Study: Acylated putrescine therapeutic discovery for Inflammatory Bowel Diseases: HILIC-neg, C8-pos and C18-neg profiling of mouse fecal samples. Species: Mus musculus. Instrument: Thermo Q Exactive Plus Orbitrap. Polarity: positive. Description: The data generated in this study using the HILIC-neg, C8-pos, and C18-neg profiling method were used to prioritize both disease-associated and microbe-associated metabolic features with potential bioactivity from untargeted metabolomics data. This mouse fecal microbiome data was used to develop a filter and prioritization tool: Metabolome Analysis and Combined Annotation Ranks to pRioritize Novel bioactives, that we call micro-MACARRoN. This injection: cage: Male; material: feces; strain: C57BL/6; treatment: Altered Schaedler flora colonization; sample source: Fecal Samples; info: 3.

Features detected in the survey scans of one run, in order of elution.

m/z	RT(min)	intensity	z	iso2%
744.589	9.12	7.0e5	1	-
399.398	9.12	4.8e5	1	-
569.432	9.12	3.6e5	1	-
589.530	9.12	2.8e5	1	-
617.444	9.12	2.7e5	1	-
598.540	9.12	2.4e5	1	-
762.599	9.12	1.2e6	1	14
475.414	9.12	9.1e5	1	8
746.604	9.12	6.5e5	1	12
419.351	9.12	3.4e5	1	-
770.567	9.12	2.5e5	1	-
812.614	9.13	1.4e6	1	14
665.509	9.13	6.5e5	1	11
656.617	9.13	4.8e5	-	-
578.529	9.13	3.3e5	1	-
509.529	9.14	2.9e5	1	-
660.555	9.14	7.7e5	1	12
624.498	9.14	2.5e5	-	-
703.481	9.15	2.7e5	1	-
685.516	9.15	2.5e5	-	-
752.559	9.15	2.3e5	-	-
619.528	9.16	1.1e6	-	-
677.581	9.16	5.4e5	1	17
339.288	9.16	1.4e6	1	-
337.273	9.16	1.2e6	1	-
687.441	9.16	4.9e5	-	-
674.438	9.16	4.6e5	-	-
1000.786	9.16	4.5e5	1	34
478.461	9.16	3.1e5	1	-
620.532	9.17	5.0e5	1	-
736.541	9.17	3.7e5	1	-
607.389	9.17	3.5e5	-	-
675.757	9.17	4.2e5	2	-
674.940	9.18	3.8e5	2	-
762.558	9.18	2.9e5	-	-
735.589	9.18	2.5e5	1	-
682.632	9.19	5.3e5	-	-
701.408	9.19	4.8e5	1	14
708.508	9.19	3.4e5	-	-
686.517	9.19	2.6e5	-	-
800.615	9.19	2.4e5	-	-
713.607	9.19	2.6e5	1	-
655.564	9.20	7.0e5	1	-
554.550	9.20	3.7e5	1	-
569.513	9.20	3.2e5	1	-
949.536	9.20	2.8e5	3	-
804.577	9.20	2.9e5	1	-
683.636	9.20	2.4e5	-	-
677.548	9.21	3.0e5	-	-
607.469	9.21	5.6e5	1	-
676.008	9.21	2.8e5	-	-
950.539	9.21	2.5e5	-	-
674.513	9.24	5.1e5	1	-
688.607	9.25	5.1e5	1	13
381.297	9.25	3.8e5	-	-
802.675	9.25	9.4e5	1	17
728.558	9.25	5.2e5	1	14
624.555	9.25	4.7e5	1	-
810.597	9.26	3.8e5	1	-
747.571	9.26	2.8e5	-	-
752.558	9.26	5.5e5	1	-
629.511	9.26	5.3e5	1	10
706.420	9.27	6.6e5	2	-
746.568	9.27	5.7e5	-	-
789.584	9.27	2.7e5	1	-
366.139	9.28	3.1e5	-	-
667.526	9.29	5.0e5	1	-
761.605	9.29	3.6e5	-	-
668.654	9.29	2.6e5	1	-
850.673	9.30	2.8e5	1	-
678.600	9.31	8.7e5	1	11
662.571	9.31	3.6e5	-	-
649.516	9.32	2.5e5	1	-
656.618	9.33	1.1e6	1	14
339.288	9.33	9.7e5	1	-
817.612	9.33	3.8e5	1	24
577.517	9.33	1.4e6	1	-
595.529	9.33	5.0e5	1	-
1006.739	9.33	3.9e5	1	26
542.550	9.34	3.0e5	1	-
314.276	9.34	2.8e5	-	-
670.633	9.35	4.1e5	1	14
814.631	9.35	3.0e5	1	-
822.641	9.35	4.3e5	1	-
800.659	9.35	3.4e5	1	-
598.461	9.36	9.4e5	1	11
428.424	9.36	5.7e5	1	-
581.434	9.36	3.4e5	1	-
411.398	9.36	3.3e5	1	-
580.545	9.36	1.3e6	1	11
545.508	9.36	3.0e5	1	-
594.561	9.37	2.5e5	1	-
682.633	9.37	8.9e5	1	-
603.416	9.37	5.9e5	1	10
552.513	9.37	2.5e5	1	-
704.615	9.37	7.9e5	1	12
599.500	9.37	3.9e5	1	-
683.596	9.37	2.5e5	-	-
598.558	9.38	6.8e5	1	-
596.561	9.39	3.0e5	1	-
700.645	9.39	2.3e5	1	-
551.539	9.39	9.9e5	1	8
497.433	9.39	7.5e5	1	5
601.516	9.39	7.3e5	1	-
582.581	9.39	3.2e5	1	-
506.493	9.39	3.0e5	1	-
605.511	9.39	3.0e5	1	-
600.555	9.39	2.5e5	-	-
579.534	9.40	4.4e5	-	-
880.685	9.40	2.6e5	1	-
533.529	9.40	3.6e5	1	-
573.521	9.41	3.9e5	-	-
866.668	9.42	5.8e5	1	-
844.686	9.42	4.6e5	1	-
765.584	9.44	5.0e5	1	23
339.289	9.45	9.5e5	-	-
586.503	9.45	3.2e5	1	-
603.533	9.45	7.5e5	1	-
816.691	9.46	8.3e5	1	16
545.508	9.46	6.4e5	1	12
621.544	9.46	3.2e5	1	-
657.581	9.46	3.2e5	1	-
838.673	9.46	9.8e5	1	13
585.500	9.46	6.8e5	-	-
340.292	9.46	2.4e5	-	-
594.581	9.47	3.7e5	1	-
596.597	9.48	3.0e5	-	-
640.623	9.49	1.1e6	1	11
642.585	9.49	6.5e5	1	15
662.605	9.49	9.2e5	1	12
463.450	9.49	9.0e5	1	-
494.493	9.49	2.8e5	1	-
480.477	9.50	1.2e6	1	-
485.432	9.50	8.5e5	1	-
593.597	9.50	4.5e5	1	-
279.231	9.51	2.9e5	1	-
670.633	9.52	8.4e5	1	13
692.615	9.52	8.3e5	1	-
730.573	9.54	5.5e5	1	15
791.600	9.54	6.3e5	1	-
688.620	9.54	4.9e5	1	10
353.266	9.54	4.0e5	-	-
666.638	9.55	4.6e5	1	-
577.516	9.55	3.4e5	-	-
684.649	9.56	5.8e5	1	-
628.551	9.56	3.2e5	1	18
678.602	9.56	3.3e5	1	-
555.534	9.56	2.8e5	1	-
930.653	9.56	2.6e5	-	-
871.693	9.56	2.4e5	-	-
894.700	9.57	2.5e5	1	-
679.430	9.57	4.3e5	1	14
705.618	9.59	3.2e5	-	-
682.633	9.59	7.4e5	1	-
612.574	9.60	3.2e5	1	-
683.596	9.60	2.7e5	-	-
704.615	9.60	6.4e5	-	-
621.533	9.61	9.9e5	1	-
635.500	9.62	1.1e6	1	13
832.609	9.62	3.4e5	1	-
787.667	9.63	5.9e5	1	15
341.304	9.63	5.3e5	1	-
313.273	9.64	9.0e5	1	-
721.593	9.65	3.6e5	-	-
596.561	9.65	3.5e5	-	-
580.602	9.65	2.7e5	-	-
852.689	9.66	1.3e6	1	16
601.516	9.66	9.7e5	1	-
830.707	9.66	9.1e5	1	16
813.684	9.67	5.6e5	1	18
626.590	9.67	4.4e5	1	-
603.532	9.67	4.1e5	1	-
676.621	9.70	7.9e5	1	10
654.639	9.70	7.4e5	1	13
883.703	9.71	3.4e5	-	-
600.571	9.72	2.9e5	1	-
882.699	9.73	6.2e5	-	-
860.717	9.73	5.0e5	1	17
567.455	9.73	3.8e5	1	-
536.437	9.73	3.8e5	1	-
612.574	9.73	3.4e5	1	-
813.567	9.74	4.5e5	1	19
644.594	9.74	2.6e5	1	-
622.612	9.74	2.6e5	-	-
850.673	9.74	2.9e5	1	-
654.602	9.74	2.5e5	1	-
666.638	9.76	2.8e5	1	12
688.620	9.77	2.5e5	1	-
950.930	9.78	4.1e5	3	-
951.932	9.78	3.9e5	-	-
685.537	9.78	3.0e5	1	-
686.605	9.78	2.9e5	1	-
680.582	9.78	5.1e5	1	13
449.153	9.78	3.4e5	-	-
664.623	9.78	2.5e5	1	-
627.532	9.79	2.4e5	1	-
951.598	9.79	6.0e5	-	-
545.540	9.80	9.8e5	1	10
648.572	9.80	6.6e5	1	13
670.611	9.80	2.5e5	1	-
596.597	9.81	6.8e5	1	9
579.570	9.81	2.8e5	1	-
629.547	9.82	5.0e5	1	-
753.580	9.83	1.4e6	1	19
551.539	9.83	6.7e5	1	11
784.623	9.83	3.3e5	1	-
568.566	9.83	3.0e5	1	-
573.521	9.84	1.1e6	1	8
666.602	9.84	6.3e5	-	-
775.562	9.84	4.6e5	1	18
770.607	9.84	2.7e5	1	15
646.610	9.84	2.5e5	-	-
624.627	9.86	3.2e5	1	-
575.479	9.86	9.3e5	1	-
561.521	9.86	3.5e5	-	-
570.524	9.86	1.3e6	1	11
672.561	9.86	4.4e5	1	-
719.594	9.86	3.1e5	1	-
584.540	9.87	4.0e5	1	-
520.508	9.87	3.5e5	1	-
714.639	9.87	3.0e5	1	-
671.558	9.88	1.0e6	-	-
667.606	9.88	3.2e5	1	-
496.508	9.88	2.5e5	-	-
558.524	9.88	2.6e5	1	-
644.594	9.89	5.2e5	1	-
622.612	9.90	1.2e6	1	-
716.652	9.90	2.8e5	-	-
896.715	9.91	8.2e5	1	20
874.733	9.91	7.5e5	1	-
720.647	9.92	4.0e5	1	13
599.537	9.92	3.7e5	1	-
465.466	9.93	9.6e5	1	6
698.665	9.93	4.0e5	1	-
487.448	9.93	3.6e5	1	-
656.582	9.94	5.2e5	1	11
661.537	9.94	2.4e5	1	-
666.639	9.95	5.5e5	1	-
835.642	9.95	3.0e5	1	18
636.628	9.95	2.5e5	1	-
688.621	9.95	5.9e5	1	-
702.636	9.96	4.7e5	1	-
649.465	9.96	1.4e6	1	-
680.654	9.96	3.6e5	1	-
685.412	9.98	5.4e5	1	-
669.440	9.98	5.3e5	1	10
605.547	9.98	2.5e5	1	-
652.659	9.98	4.3e5	1	14
674.641	9.99	2.4e5	1	-
587.537	10.00	4.7e5	1	-
565.554	10.00	3.4e5	1	-
880.719	10.01	2.6e5	1	17
656.618	10.01	6.6e5	1	-
663.531	10.02	5.3e5	1	14
341.304	10.02	5.2e5	1	-
540.468	10.02	5.0e5	-	-
541.473	10.02	3.4e5	1	-
858.738	10.02	2.3e5	-	-
571.487	10.03	3.1e5	1	-
815.699	10.04	4.3e5	1	-
818.685	10.05	3.8e5	1	16
638.643	10.05	2.9e5	1	-
609.581	10.05	1.2e6	1	10
823.641	10.05	6.8e5	1	16
626.607	10.05	5.4e5	1	-
682.597	10.05	3.4e5	1	-
640.624	10.05	3.1e5	-	-
591.570	10.06	3.5e5	1	11
856.701	10.07	4.3e5	1	22
749.546	10.07	2.6e5	1	20
861.657	10.08	9.1e5	1	19
553.555	10.08	7.8e5	1	9
636.628	10.09	6.3e5	1	-
744.592	10.09	2.6e5	1	-
575.537	10.09	1.0e6	1	-
704.652	10.09	4.3e5	1	16
683.673	10.09	2.5e5	1	-
658.610	10.09	2.5e5	1	-
682.670	10.11	5.6e5	-	-
536.437	10.11	8.1e5	1	-
648.628	10.11	4.8e5	1	-
712.681	10.11	3.8e5	1	16
568.459	10.11	3.8e5	-	-
734.663	10.12	3.4e5	1	14
584.561	10.12	2.9e5	1	-
672.626	10.14	6.5e5	1	-
716.652	10.14	2.7e5	1	-
694.670	10.14	2.4e5	1	-
527.479	10.15	8.7e5	1	6
620.576	10.15	5.9e5	1	14
650.644	10.15	5.7e5	1	-
536.540	10.15	3.3e5	1	-
505.497	10.15	3.1e5	1	-
673.574	10.15	2.8e5	1	-
572.540	10.16	4.6e5	1	-
577.496	10.16	4.1e5	1	10
538.453	10.17	3.9e5	1	-
569.471	10.17	3.6e5	1	-
662.586	10.18	2.8e5	1	-
601.552	10.20	6.2e5	1	10
654.620	10.20	4.2e5	1	18
579.570	10.20	4.0e5	1	11
624.628	10.20	2.8e5	1	-
832.701	10.21	1.4e6	1	16
397.382	10.21	3.0e5	1	-
536.437	10.21	1.3e6	1	-
567.455	10.23	1.2e6	1	-
657.578	10.23	3.4e5	1	-
548.539	10.25	4.3e5	1	11
567.570	10.26	6.1e5	1	-
675.644	10.26	2.4e5	-	-
589.552	10.26	8.0e5	1	-
545.459	10.27	2.8e5	1	-
524.539	10.27	4.4e5	1	-
515.529	10.28	7.0e5	1	9
694.633	10.28	2.5e5	1	-
696.685	10.29	8.2e5	1	-
543.491	10.29	8.0e5	1	8
718.667	10.29	6.4e5	1	12
674.641	10.29	5.1e5	-	-
699.590	10.29	3.6e5	1	14
542.484	10.29	2.6e5	-	-
681.685	10.29	2.4e5	1	-
684.613	10.30	3.3e5	1	-
1060.001	10.31	3.6e5	-	-
749.547	10.32	9.0e5	1	15
669.536	10.32	7.0e5	1	13
613.570	10.32	5.1e5	-	-
758.607	10.32	4.0e5	1	-
727.565	10.32	3.9e5	1	21
614.572	10.32	3.6e5	-	-
864.676	10.32	2.3e5	1	-
662.622	10.33	1.3e6	1	15
630.596	10.33	3.0e5	-	-
1058.998	10.33	4.2e5	-	-
913.768	10.33	3.2e5	-	-
917.719	10.34	5.9e5	1	21
863.673	10.34	3.4e5	-	-
912.764	10.35	4.3e5	-	-
686.641	10.37	1.0e6	1	-
664.659	10.37	1.0e6	1	-
611.596	10.37	5.9e5	1	10
744.628	10.37	5.5e5	1	17
633.578	10.38	9.3e5	1	8
593.585	10.38	4.1e5	-	-
646.649	10.38	2.7e5	1	-
615.568	10.40	3.9e5	1	-
910.748	10.40	2.6e5	1	-
524.539	10.45	3.6e5	1	-
654.639	10.45	1.1e6	1	11
888.764	10.45	1.0e6	1	19
668.654	10.45	6.0e5	1	12
619.601	10.45	5.6e5	1	-
893.719	10.46	9.8e5	1	-
367.320	10.46	2.5e5	1	-
666.675	10.46	9.7e5	1	11
688.657	10.46	5.1e5	1	13
568.493	10.46	3.1e5	1	-
576.549	10.47	9.5e5	1	12
583.463	10.47	1.2e6	1	11
828.685	10.48	7.8e5	1	19
567.489	10.48	6.4e5	-	-
817.610	10.48	3.1e5	1	-
603.568	10.48	5.7e5	1	13
835.598	10.48	4.8e5	1	26
690.581	10.48	3.8e5	1	16
664.659	10.48	9.5e5	1	-
581.586	10.49	5.4e5	-	-
686.641	10.50	3.3e5	-	-
667.578	10.51	3.5e5	1	15
662.623	10.52	6.4e5	-	-
612.593	10.52	2.5e5	1	-
663.627	10.52	4.5e5	1	-
529.545	10.53	4.3e5	1	-
886.749	10.53	3.1e5	1	-
678.675	10.54	1.1e6	1	-
685.610	10.54	3.0e5	-	-
660.664	10.54	2.9e5	1	-
956.728	10.54	1.1e6	1	17
700.657	10.54	8.6e5	1	-
972.693	10.54	5.4e5	1	18
802.725	10.54	4.8e5	1	-
978.710	10.54	3.3e5	1	-
550.555	10.57	4.4e5	1	-
629.584	10.58	4.1e5	-	-
607.602	10.58	3.3e5	-	-
869.721	10.59	4.8e5	1	19
864.765	10.59	4.1e5	1	21
919.735	10.59	3.7e5	-	-
914.780	10.59	2.9e5	1	-
643.542	10.60	2.6e5	1	20
581.526	10.60	7.6e5	1	9
638.587	10.60	4.2e5	1	-
590.586	10.60	3.6e5	1	-
576.571	10.61	1.1e6	1	9
712.643	10.62	2.8e5	1	-
702.672	10.63	8.0e5	1	12
680.690	10.64	1.3e6	1	13
768.664	10.64	3.4e5	1	17
759.604	10.64	1.4e6	1	16
